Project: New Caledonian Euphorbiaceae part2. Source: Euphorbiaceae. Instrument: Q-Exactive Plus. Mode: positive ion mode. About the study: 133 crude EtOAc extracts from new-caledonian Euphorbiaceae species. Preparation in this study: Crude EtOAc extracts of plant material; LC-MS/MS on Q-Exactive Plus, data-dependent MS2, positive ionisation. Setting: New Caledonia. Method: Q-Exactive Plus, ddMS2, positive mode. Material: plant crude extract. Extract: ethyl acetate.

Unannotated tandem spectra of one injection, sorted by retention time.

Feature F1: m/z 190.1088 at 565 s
[149.082, 100];[148.087, 79];[190.109, 63];[107.061, 50];[150.090, 39];[80.050, 32];[163.098, 23];[122.071, 22];[173.082, 22];[108.056, 21];[67.030, 20];[110.071, 16];[111.080, 14];[66.035, 14];[147.066, 11];[109.076, 11];[81.045, 10];[95.061, 10]

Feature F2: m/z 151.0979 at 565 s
[151.098, 100];[111.079, 77];[110.072, 51];[109.076, 18];[124.087, 17];[134.071, 13];[68.050, 12];[67.030, 11];[69.045, 10];[83.061, 10];[84.056, 7];[135.092, 7];[82.066, 6];[68.033, 5];[97.076, 5];[95.061, 5];[122.071, 5];[123.092, 4]

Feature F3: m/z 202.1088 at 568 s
[161.082, 100];[120.056, 17];[202.109, 16];[162.088, 7];[93.045, 6];[179.093, 5];[79.029, 5];[134.071, 5];[121.064, 4];[175.098, 4];[119.061, 3];[95.061, 3];[68.050, 2];[102.092, 2];[145.101, 2];[159.117, 2]

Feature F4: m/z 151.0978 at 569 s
[151.098, 100];[111.079, 77];[110.072, 51];[124.087, 19];[109.076, 17];[68.050, 12];[134.071, 11];[69.045, 10];[67.030, 10];[83.061, 10];[84.056, 8];[82.066, 6];[135.092, 6];[95.061, 6];[122.072, 5];[68.033, 5];[97.076, 5];[123.092, 4]

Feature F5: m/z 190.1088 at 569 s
[149.082, 100];[148.087, 77];[190.108, 62];[107.061, 58];[150.090, 39];[80.050, 30];[163.098, 24];[173.082, 23];[122.072, 23];[108.056, 22];[67.030, 19];[66.034, 15];[110.072, 15];[109.076, 14];[95.061, 11];[150.103, 10];[133.101, 10];[147.066, 9]

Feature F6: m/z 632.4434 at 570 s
[165.091, 100];[203.106, 71];[164.083, 50];[217.122, 36];[428.364, 32];[204.114, 27];[205.122, 24];[176.083, 21];[189.091, 19];[204.079, 16];[175.075, 14];[177.091, 13];[151.075, 9];[191.107, 7];[311.293, 6];[615.437, 5];[81.070, 5];[349.143, 5]

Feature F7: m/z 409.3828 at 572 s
[95.086, 100];[137.132, 85];[81.070, 73];[109.101, 43];[123.117, 30];[135.117, 26];[121.101, 24];[107.086, 22];[149.132, 22];[69.070, 15];[163.148, 14];[83.086, 13];[147.117, 12];[133.101, 11];[161.132, 11];[93.070, 11];[189.164, 10];[119.086, 9]

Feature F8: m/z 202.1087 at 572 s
[161.082, 100];[202.109, 20];[120.056, 18];[162.088, 7];[93.045, 6];[134.071, 6];[179.092, 6];[79.030, 5];[121.064, 5];[175.098, 5];[68.050, 4];[119.060, 3];[95.061, 3];[102.092, 3];[145.101, 2]

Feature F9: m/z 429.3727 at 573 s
[165.091, 100];[57.071, 20];[163.112, 16];[71.086, 15];[205.122, 15];[191.107, 14];[177.091, 13];[149.096, 11];[85.102, 8];[166.094, 7];[95.086, 6];[219.138, 6];[175.112, 6];[164.083, 6];[69.071, 5];[81.070, 5];[83.086, 4];[109.101, 4]

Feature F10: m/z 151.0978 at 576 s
[151.098, 100];[111.079, 74];[110.072, 49];[109.077, 18];[124.087, 17];[67.030, 13];[134.071, 12];[68.050, 12];[69.045, 10];[83.061, 9];[84.056, 8];[68.033, 8];[135.092, 6];[97.076, 6];[82.066, 6];[122.072, 5];[95.061, 4];[123.092, 4]

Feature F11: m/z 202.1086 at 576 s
[161.082, 100];[120.056, 16];[202.109, 13];[93.045, 6];[162.088, 5];[179.093, 5];[134.071, 5];[79.030, 5];[121.064, 4];[119.060, 4];[175.098, 4];[102.091, 3];[95.061, 3];[145.101, 2];[68.050, 2]

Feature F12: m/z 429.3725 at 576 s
[165.091, 100];[57.071, 16];[163.112, 15];[71.086, 15];[191.107, 13];[205.122, 12];[177.091, 12];[149.096, 11];[85.102, 8];[164.083, 7];[95.086, 7];[166.094, 6];[175.112, 5];[81.070, 5];[69.071, 4];[83.086, 4];[201.127, 4];[109.101, 4]

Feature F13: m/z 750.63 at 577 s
[750.633, 100];[465.359, 2];[95.086, 2];[58.066, 1];[311.294, 1];[109.102, 1];[74.097, 1];[185.154, 1];[93.070, 1];[81.070, 1];[466.360, 1];[121.102, 1];[59.061, 1]

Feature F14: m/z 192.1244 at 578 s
[192.124, 100];[110.072, 44];[175.098, 41];[151.098, 40];[109.076, 40];[149.082, 36];[150.102, 33];[152.105, 25];[134.071, 22];[135.117, 17];[111.080, 16];[95.061, 15];[56.050, 14];[124.087, 14];[112.087, 14];[148.087, 14];[136.087, 13];[135.080, 13]

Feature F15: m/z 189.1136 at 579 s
[148.087, 100];[189.113, 80];[107.061, 75];[149.082, 43];[147.066, 26];[150.090, 25];[66.034, 22];[80.050, 17];[122.071, 16];[161.082, 15];[163.097, 15];[173.082, 14];[67.030, 13];[108.056, 11];[149.094, 10];[81.045, 9];[110.072, 9];[120.056, 8]

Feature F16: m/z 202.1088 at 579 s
[161.082, 100];[120.056, 18];[202.109, 18];[162.088, 6];[179.093, 5];[93.045, 5];[79.030, 5];[121.064, 4];[134.071, 4];[175.098, 4];[68.050, 3];[95.061, 3];[145.101, 3];[159.117, 2];[119.061, 2];[114.957, 2];[102.092, 2]

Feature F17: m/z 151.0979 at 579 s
[151.098, 100];[111.079, 77];[110.072, 49];[109.076, 18];[124.087, 16];[69.045, 12];[134.071, 11];[68.050, 11];[67.030, 11];[83.061, 10];[84.056, 7];[135.092, 6];[82.066, 5];[97.076, 5];[122.071, 5];[95.061, 4];[68.033, 4];[123.092, 3]

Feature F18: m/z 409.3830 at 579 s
[95.086, 100];[137.132, 69];[109.101, 61];[81.070, 57];[123.117, 39];[107.086, 35];[121.101, 34];[149.132, 31];[135.117, 30];[308.809, 19];[69.070, 18];[133.101, 17];[161.132, 16];[147.117, 14];[163.148, 13];[203.179, 13];[119.085, 12];[314.818, 12]

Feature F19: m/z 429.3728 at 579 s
[165.091, 100];[57.071, 17];[163.112, 16];[205.122, 14];[71.086, 13];[191.106, 13];[177.091, 12];[149.096, 10];[164.083, 10];[85.102, 7];[95.086, 6];[81.070, 5];[166.094, 5];[219.138, 5];[175.111, 5];[201.127, 4];[69.070, 4];[109.101, 4]

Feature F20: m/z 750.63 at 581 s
[750.633, 100];[81.070, 2];[107.086, 1];[95.086, 1];[112.087, 1];[465.356, 1];[58.066, 1];[74.097, 1];[105.070, 1];[93.070, 1];[109.102, 1]

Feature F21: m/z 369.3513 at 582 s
[147.117, 100];[95.086, 92];[109.101, 86];[161.132, 81];[81.070, 70];[135.117, 69];[83.086, 46];[133.101, 38];[121.101, 36];[123.117, 34];[175.148, 34];[149.132, 32];[93.070, 32];[69.070, 31];[67.055, 29];[107.086, 28];[57.071, 28];[119.086, 25]

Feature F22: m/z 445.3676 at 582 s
[139.075, 100];[69.070, 73];[81.070, 59];[95.086, 51];[83.086, 50];[57.071, 50];[97.101, 37];[71.086, 36];[109.102, 30];[107.086, 27];[111.117, 25];[165.091, 23];[165.055, 23];[85.102, 22];[151.075, 22];[55.055, 21];[121.101, 21];[135.117, 18]

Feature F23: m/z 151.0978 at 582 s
[151.098, 100];[111.079, 75];[110.072, 52];[109.076, 16];[124.087, 16];[134.071, 12];[69.045, 12];[68.050, 11];[67.030, 9];[83.061, 9];[84.056, 8];[110.083, 7];[82.066, 6];[97.076, 6];[122.071, 6];[95.061, 6];[135.092, 5];[107.061, 4]

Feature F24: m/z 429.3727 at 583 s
[165.091, 100];[57.071, 16];[163.112, 14];[205.122, 13];[177.091, 13];[164.083, 12];[71.086, 12];[191.107, 11];[149.096, 9];[85.102, 8];[95.086, 6];[166.094, 5];[175.112, 5];[81.070, 5];[219.138, 5];[109.101, 4];[69.070, 4];[83.086, 3]

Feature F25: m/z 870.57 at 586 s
[533.255, 100];[593.276, 97];[592.268, 35];[459.218, 15];[519.239, 8];[460.224, 7];[531.240, 6];[532.245, 5];[492.253, 4];[461.233, 3];[577.245, 3];[505.219, 2];[591.260, 2];[520.245, 2];[560.241, 2]

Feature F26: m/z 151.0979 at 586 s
[151.098, 100];[111.079, 78];[110.072, 48];[109.076, 16];[124.087, 15];[134.071, 11];[68.050, 10];[69.045, 10];[83.061, 9];[67.030, 8];[84.056, 7];[135.092, 6];[82.066, 5];[95.061, 4];[97.076, 4];[122.071, 4];[93.045, 4];[68.033, 4]

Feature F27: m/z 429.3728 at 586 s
[165.091, 100];[164.083, 17];[57.071, 13];[205.122, 13];[177.091, 12];[163.112, 12];[71.086, 11];[191.107, 11];[149.096, 9];[166.094, 7];[85.102, 6];[95.086, 6];[81.070, 5];[175.112, 4];[219.138, 4];[69.071, 4];[109.102, 3];[137.096, 3]

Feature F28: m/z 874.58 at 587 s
[594.278, 100];[595.282, 98];[534.258, 89];[535.261, 88];[593.273, 41];[533.255, 31];[596.285, 25];[536.264, 19];[460.222, 14];[461.226, 14];[462.234, 8];[592.270, 6];[520.242, 5];[459.218, 5];[521.247, 5];[311.294, 4];[493.254, 4];[463.238, 4]

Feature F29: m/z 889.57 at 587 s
[550.253, 100];[532.243, 100];[610.274, 85];[504.248, 76];[549.248, 66];[592.264, 58];[560.238, 56];[503.244, 52];[531.240, 52];[551.258, 51];[609.269, 46];[522.264, 38];[476.215, 36];[533.248, 34];[516.248, 32];[591.259, 30];[559.233, 29];[611.277, 28]

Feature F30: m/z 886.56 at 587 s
[549.250, 100];[531.240, 86];[609.271, 81];[503.245, 76];[591.260, 60];[559.234, 50];[521.260, 37];[475.211, 35];[548.241, 32];[547.234, 29];[515.245, 29];[608.263, 28];[535.233, 19];[550.257, 19];[485.235, 16];[477.226, 15];[577.245, 14];[536.241, 13]

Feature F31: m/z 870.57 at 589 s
[533.255, 100];[593.276, 95];[592.269, 34];[459.218, 15];[519.239, 8];[460.225, 6];[531.240, 5];[532.246, 4];[492.253, 4];[461.233, 3];[560.241, 3];[577.245, 3];[520.246, 2];[505.220, 2];[591.260, 2]

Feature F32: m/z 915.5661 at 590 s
[549.252, 100];[577.246, 94];[609.272, 73];[608.265, 38];[531.241, 36];[637.267, 28];[591.263, 23];[578.249, 21];[550.254, 19];[475.213, 18];[535.235, 17];[610.276, 15];[476.218, 14];[548.243, 13];[532.249, 13];[592.267, 11];[85.077, 9];[607.256, 9]

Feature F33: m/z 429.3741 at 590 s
[165.091, 100];[57.071, 17];[163.112, 14];[205.122, 13];[71.086, 13];[177.091, 11];[191.107, 11];[164.083, 11];[149.096, 10];[85.102, 6];[95.086, 6];[166.094, 5];[81.070, 5];[219.138, 5];[69.071, 4];[175.112, 4];[109.102, 4];[187.112, 3]

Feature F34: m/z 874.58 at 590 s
[594.278, 100];[595.282, 96];[534.258, 92];[535.261, 88];[593.273, 38];[533.255, 32];[596.285, 24];[536.264, 16];[460.221, 14];[461.226, 14];[462.233, 8];[521.246, 5];[592.267, 5];[520.241, 5];[459.218, 5];[493.255, 4];[492.250, 3];[494.258, 3]

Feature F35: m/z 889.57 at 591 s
[550.253, 100];[532.243, 95];[610.274, 77];[504.248, 72];[549.249, 65];[592.264, 57];[531.239, 51];[560.238, 49];[503.244, 49];[551.258, 46];[609.270, 40];[522.262, 39];[533.248, 32];[476.215, 32];[559.235, 30];[516.248, 30];[611.277, 29];[593.269, 27]

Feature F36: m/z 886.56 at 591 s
[549.250, 100];[531.239, 90];[609.271, 80];[503.246, 77];[591.260, 57];[559.234, 50];[521.260, 35];[548.241, 34];[608.263, 32];[547.234, 32];[475.211, 31];[515.245, 26];[550.257, 21];[535.233, 19];[485.234, 17];[477.226, 15];[536.241, 13];[577.245, 13]

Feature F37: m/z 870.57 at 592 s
[533.255, 100];[593.276, 92];[592.268, 33];[459.218, 17];[519.238, 8];[460.224, 7];[531.239, 6];[532.245, 5];[492.252, 4];[461.233, 3];[577.245, 3];[520.244, 3];[560.241, 3];[505.218, 2];[591.260, 2]

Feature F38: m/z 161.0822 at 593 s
[161.082, 100];[120.056, 56];[121.064, 55];[93.045, 24];[134.071, 21];[79.030, 18];[68.050, 11];[80.037, 8];[95.061, 6];[119.061, 5];[96.045, 4];[119.086, 4];[133.063, 4];[105.070, 4];[135.067, 4];[54.035, 4];[81.045, 4];[138.066, 4]

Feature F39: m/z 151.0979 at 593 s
[151.098, 100];[111.080, 77];[110.072, 49];[109.077, 16];[124.087, 15];[67.030, 11];[134.071, 11];[69.045, 10];[68.050, 10];[83.061, 9];[84.056, 8];[135.092, 6];[97.076, 5];[68.033, 5];[122.071, 5];[123.092, 5];[82.066, 4];[95.061, 4]

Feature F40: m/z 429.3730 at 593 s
[165.091, 100];[57.071, 16];[205.122, 13];[71.086, 13];[163.112, 13];[177.091, 12];[191.107, 12];[164.083, 11];[149.096, 9];[95.086, 8];[85.102, 6];[166.094, 6];[81.070, 6];[219.138, 5];[69.070, 5];[311.295, 4];[175.112, 4];[109.102, 4]

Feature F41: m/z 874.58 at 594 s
[594.278, 100];[595.282, 96];[534.258, 91];[535.261, 84];[593.274, 40];[533.255, 29];[596.284, 24];[536.264, 20];[460.222, 13];[461.226, 13];[462.233, 8];[592.268, 6];[459.216, 6];[521.246, 5];[520.243, 5];[493.256, 3];[463.241, 3];[562.254, 3]

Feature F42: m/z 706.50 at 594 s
[495.266, 100];[439.203, 51];[496.270, 16];[383.141, 12];[551.329, 10];[440.206, 7];[57.071, 5];[63.984, 3];[552.333, 3];[63.980, 2]

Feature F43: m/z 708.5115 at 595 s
[495.266, 100];[496.269, 57];[439.203, 55];[440.207, 27];[551.329, 13];[383.140, 13];[497.272, 12];[552.332, 7];[384.144, 6];[57.071, 6];[441.210, 5]

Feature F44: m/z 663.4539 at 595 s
[439.203, 100];[495.266, 96];[383.141, 45];[496.269, 17];[440.207, 15];[57.071, 14];[327.077, 10];[384.144, 5];[551.330, 3]

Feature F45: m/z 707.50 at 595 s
[495.266, 100];[439.203, 58];[496.269, 42];[440.207, 20];[383.140, 16];[551.328, 11];[57.071, 7];[552.333, 5];[384.143, 4];[497.273, 4];[327.077, 3]

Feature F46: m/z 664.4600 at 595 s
[439.203, 100];[495.266, 83];[383.141, 50];[496.269, 46];[440.206, 43];[57.071, 19];[384.144, 16];[327.078, 14];[497.272, 4];[441.208, 4];[328.081, 3];[551.328, 2]

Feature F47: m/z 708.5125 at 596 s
[495.266, 100];[496.269, 75];[439.203, 56];[440.207, 35];[497.273, 22];[383.141, 17];[551.329, 12];[552.332, 9];[441.210, 9];[57.071, 8];[384.144, 6];[498.276, 4];[553.336, 3];[327.077, 3];[385.146, 2]

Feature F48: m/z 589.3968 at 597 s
[589.397, 100];[477.271, 49];[533.334, 37];[421.209, 35];[306.163, 21];[289.137, 21];[250.101, 12];[478.274, 9];[534.337, 7];[365.146, 7];[231.098, 6];[309.084, 6];[233.074, 6];[422.212, 5];[247.181, 5];[57.071, 4];[245.153, 3];[307.165, 2]

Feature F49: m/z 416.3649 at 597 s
[150.068, 100];[151.075, 94];[191.107, 61];[152.083, 50];[416.364, 17];[164.083, 9];[177.091, 7];[137.060, 6];[122.073, 6];[192.110, 5];[69.071, 4];[57.071, 3];[163.075, 3];[83.086, 3];[138.067, 2];[97.101, 2];[153.086, 2];[205.122, 2]

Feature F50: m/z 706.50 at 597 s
[495.266, 100];[439.203, 54];[496.269, 18];[383.140, 13];[551.329, 11];[440.207, 8];[57.071, 5];[706.510, 4];[552.326, 2]

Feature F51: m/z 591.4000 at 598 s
[591.397, 100];[478.274, 58];[534.337, 48];[422.212, 38];[479.270, 37];[535.335, 31];[289.137, 26];[423.207, 23];[306.164, 23];[307.167, 22];[290.141, 20];[421.210, 18];[250.101, 17];[477.272, 16];[64.064, 9];[233.075, 9];[251.104, 8];[231.099, 8]

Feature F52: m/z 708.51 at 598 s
[495.266, 100];[439.203, 48];[496.269, 40];[440.207, 19];[551.329, 11];[383.141, 11];[497.272, 7];[57.071, 6];[552.331, 5];[384.143, 4];[441.208, 2]

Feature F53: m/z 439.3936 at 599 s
[95.086, 100];[109.101, 97];[149.132, 70];[123.117, 65];[81.070, 64];[163.148, 53];[135.117, 48];[107.086, 44];[121.101, 40];[161.133, 35];[93.070, 27];[69.071, 26];[119.086, 23];[97.102, 22];[147.117, 22];[133.101, 21];[177.164, 20];[327.079, 20]

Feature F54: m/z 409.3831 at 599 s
[95.086, 100];[137.133, 60];[81.070, 54];[109.101, 50];[123.117, 36];[121.101, 32];[149.132, 30];[135.117, 28];[107.086, 23];[163.148, 19];[69.071, 18];[147.117, 16];[133.101, 15];[175.149, 13];[161.132, 12];[119.086, 12];[93.070, 12];[111.117, 12]

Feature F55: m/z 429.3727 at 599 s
[165.091, 100];[57.071, 16];[163.112, 15];[191.107, 14];[205.122, 13];[177.091, 12];[71.086, 12];[311.294, 11];[164.083, 10];[149.096, 10];[81.070, 7];[85.102, 7];[95.086, 7];[166.094, 6];[69.071, 5];[109.101, 5];[219.139, 5];[175.111, 4]

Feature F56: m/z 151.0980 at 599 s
[151.098, 100];[111.079, 84];[110.072, 48];[124.087, 17];[109.076, 16];[134.071, 10];[68.050, 10];[69.045, 8];[83.061, 8];[67.030, 7];[84.056, 6];[110.084, 6];[135.092, 6];[82.066, 5];[95.061, 5];[97.076, 5];[122.071, 4];[112.083, 3]

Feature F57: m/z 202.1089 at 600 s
[161.082, 100];[202.109, 20];[120.056, 17];[162.089, 7];[134.071, 6];[93.045, 5];[79.030, 5];[64.066, 5];[179.092, 5];[102.092, 4];[121.064, 4];[175.097, 4];[145.101, 3];[119.061, 3];[95.061, 3];[68.050, 2];[133.101, 2];[160.087, 2]

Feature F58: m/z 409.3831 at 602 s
[95.086, 100];[137.132, 69];[81.070, 60];[109.101, 59];[123.117, 36];[121.101, 35];[135.117, 31];[149.132, 29];[107.086, 25];[69.070, 19];[163.148, 18];[147.117, 16];[161.132, 16];[133.101, 13];[177.164, 13];[111.117, 12];[119.086, 12];[83.086, 11]

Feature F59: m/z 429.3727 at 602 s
[165.091, 100];[57.071, 17];[164.083, 15];[205.122, 15];[71.086, 15];[163.112, 12];[177.091, 11];[191.106, 11];[311.294, 10];[63.997, 9];[149.096, 8];[95.086, 7];[166.094, 6];[85.102, 6];[81.070, 6];[219.138, 5];[69.070, 5];[83.086, 4]

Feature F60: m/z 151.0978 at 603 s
[151.098, 100];[111.079, 78];[110.072, 50];[124.087, 19];[109.076, 15];[69.045, 14];[134.071, 12];[67.030, 12];[68.050, 11];[83.061, 10];[84.056, 9];[135.092, 6];[97.076, 6];[82.065, 6];[122.071, 5];[95.061, 5];[68.033, 5];[123.092, 4]

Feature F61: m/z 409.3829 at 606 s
[95.086, 100];[109.101, 64];[81.070, 60];[137.132, 58];[123.117, 37];[149.132, 31];[135.117, 29];[121.101, 28];[69.070, 24];[107.086, 22];[163.148, 21];[308.808, 17];[161.132, 13];[83.086, 13];[147.117, 12];[314.819, 12];[203.179, 11];[93.070, 10]

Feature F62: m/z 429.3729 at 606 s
[165.091, 100];[57.071, 17];[71.086, 15];[191.107, 13];[163.111, 12];[177.091, 12];[205.122, 12];[164.083, 11];[149.096, 10];[311.293, 9];[95.086, 8];[81.070, 7];[85.102, 7];[166.094, 6];[109.101, 5];[219.138, 5];[69.070, 5];[83.086, 4]

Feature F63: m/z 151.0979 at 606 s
[151.098, 100];[111.079, 86];[110.072, 49];[109.076, 17];[124.087, 16];[134.071, 12];[68.050, 10];[69.045, 10];[67.030, 8];[83.061, 8];[84.056, 6];[135.092, 6];[82.066, 5];[95.061, 5];[97.076, 5];[122.071, 4];[68.033, 3];[93.045, 3]

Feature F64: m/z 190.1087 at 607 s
[149.082, 100];[148.087, 75];[190.108, 69];[107.061, 52];[150.090, 41];[80.050, 31];[108.056, 25];[163.098, 24];[67.030, 23];[122.072, 23];[173.082, 21];[66.034, 17];[110.072, 15];[109.076, 11];[83.061, 10];[111.079, 10];[81.045, 10];[147.067, 9]

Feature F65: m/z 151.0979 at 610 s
[151.098, 100];[111.079, 85];[110.072, 48];[124.087, 16];[109.076, 16];[134.071, 11];[69.045, 10];[68.050, 10];[67.030, 10];[83.061, 9];[84.056, 8];[135.092, 6];[82.066, 5];[68.033, 5];[97.076, 4];[122.071, 4];[95.061, 4];[93.045, 4]

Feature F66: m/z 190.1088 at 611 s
[149.082, 100];[148.087, 79];[190.108, 73];[107.061, 46];[150.090, 41];[80.050, 30];[163.098, 28];[67.030, 24];[122.072, 23];[108.056, 21];[173.082, 20];[110.072, 15];[147.066, 14];[81.045, 12];[66.034, 12];[109.077, 12];[111.079, 11];[95.060, 9]

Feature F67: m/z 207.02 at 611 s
[115.964, 100];[133.975, 19];[137.082, 14];[165.114, 4];[148.087, 4];[95.061, 4];[124.087, 4];[179.093, 4];[97.077, 3];[112.087, 3];[116.972, 3];[189.114, 3];[123.092, 3];[110.071, 3];[109.076, 3];[150.102, 2];[184.002, 2];[165.077, 2]

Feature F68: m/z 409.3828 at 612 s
[95.086, 100];[109.101, 82];[137.132, 60];[81.070, 52];[123.117, 47];[121.101, 47];[149.132, 39];[135.117, 37];[203.179, 30];[107.086, 28];[308.807, 25];[69.070, 24];[163.148, 20];[147.117, 20];[177.164, 20];[314.818, 18];[189.163, 18];[111.117, 18]

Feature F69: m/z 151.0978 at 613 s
[151.098, 100];[111.079, 81];[110.071, 47];[124.087, 17];[109.076, 16];[134.071, 11];[67.030, 11];[69.045, 10];[83.061, 9];[68.050, 9];[84.056, 7];[68.033, 6];[135.092, 6];[122.071, 5];[82.066, 5];[95.061, 4];[97.076, 4];[93.045, 3]

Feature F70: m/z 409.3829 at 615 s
[95.086, 100];[137.132, 63];[109.101, 57];[81.070, 53];[121.101, 35];[123.117, 33];[149.132, 29];[231.210, 28];[107.086, 24];[135.117, 24];[69.070, 19];[271.242, 17];[161.132, 17];[111.117, 14];[163.148, 14];[147.117, 14];[133.101, 13];[177.164, 12]

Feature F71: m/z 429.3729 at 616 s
[165.091, 100];[311.294, 17];[57.071, 16];[163.112, 15];[164.083, 15];[205.122, 14];[71.086, 14];[177.091, 13];[191.106, 13];[149.096, 10];[95.086, 9];[85.102, 8];[81.070, 8];[109.101, 8];[69.070, 7];[166.094, 5];[219.138, 5];[175.112, 5]

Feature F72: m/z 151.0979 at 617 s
[151.098, 100];[111.079, 80];[110.072, 50];[124.087, 16];[109.076, 15];[134.071, 11];[68.050, 9];[67.030, 9];[69.045, 9];[83.061, 9];[84.056, 7];[135.091, 6];[97.076, 5];[82.066, 5];[68.033, 4];[122.071, 4];[95.061, 3];[93.045, 3]

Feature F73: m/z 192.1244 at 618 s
[192.124, 100];[110.072, 59];[151.098, 53];[150.102, 48];[175.098, 45];[109.076, 40];[149.082, 33];[152.105, 25];[111.080, 22];[134.071, 22];[112.087, 20];[124.087, 19];[68.050, 17];[136.087, 14];[95.061, 13];[148.087, 11];[56.050, 11];[98.072, 11]

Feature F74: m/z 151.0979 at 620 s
[151.098, 100];[111.079, 88];[110.072, 49];[124.087, 16];[109.076, 15];[134.071, 11];[68.050, 10];[69.045, 9];[67.030, 8];[83.061, 8];[84.056, 7];[110.083, 6];[82.066, 5];[135.092, 5];[68.033, 5];[97.076, 5];[95.061, 5];[122.072, 4]
